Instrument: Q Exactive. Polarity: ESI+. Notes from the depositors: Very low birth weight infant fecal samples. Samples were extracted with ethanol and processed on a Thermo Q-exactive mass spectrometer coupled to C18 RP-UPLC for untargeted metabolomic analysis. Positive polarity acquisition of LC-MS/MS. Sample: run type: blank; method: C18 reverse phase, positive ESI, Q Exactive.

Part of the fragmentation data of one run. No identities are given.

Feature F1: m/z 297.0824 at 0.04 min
Large [>30%] at m/z 283.0309.
Medium [5-30%] at m/z 50.9162,75.9153,84.9598,244.8871,281.0534,284.0299,291.0721.

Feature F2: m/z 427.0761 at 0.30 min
Large [>30%] at m/z 201.0068,261.0277,279.0386,321.0486.
Medium [5-30%] at m/z 158.9963,170.9963,189.0072,219.0182,243.0173,427.0776.

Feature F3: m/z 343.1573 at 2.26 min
Large [>30%] at m/z 105.0336,163.0755.
Medium [5-30%] at m/z 89.0598,164.0787,181.0496.
Small [<5%] at m/z 123.1170,143.0940,181.0834,202.1072,327.2011.

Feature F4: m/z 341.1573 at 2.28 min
Large [>30%] at m/z 341.1574.
Medium [5-30%] at m/z 80.9481,81.0700,87.0439,123.1169,152.9471,168.0318,264.2104,267.1587,326.8278.

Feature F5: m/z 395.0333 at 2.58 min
Large [>30%] at m/z 367.0390,385.0491.
Medium [5-30%] at m/z 349.0281,355.0472,368.0417,370.0253,386.0533.
Small [<5%] at m/z 123.1171,390.0529,395.0366.

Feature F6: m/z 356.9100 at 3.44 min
Large [>30%] at m/z 90.9767,220.9347.
Medium [5-30%] at m/z 161.0966,288.9209.
Small [<5%] at m/z 65.0538,69.0701,220.2320,224.8021,249.1860,308.0964.

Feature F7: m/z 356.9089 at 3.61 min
Large [>30%] at m/z 90.9768,220.9344.
Medium [5-30%] at m/z 288.9209.
Small [<5%] at m/z 80.9481,133.0856,161.0963,223.8821,233.0656,238.9467,249.1853.

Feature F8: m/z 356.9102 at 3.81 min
Large [>30%] at m/z 90.9767,220.9347.
Medium [5-30%] at m/z 288.9226.
Small [<5%] at m/z 191.8941,270.2724.

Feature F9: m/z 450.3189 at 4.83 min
Large [>30%] at m/z 360.3247,450.3194.
Medium [5-30%] at m/z 71.0856,80.9484,90.9767,162.9970,200.8755,361.3286.

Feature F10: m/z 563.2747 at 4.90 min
Large [>30%] at m/z 136.0524.
Medium [5-30%] at m/z 64.9778,80.9481,124.1119,162.9976,442.4584,468.9557,480.3106.
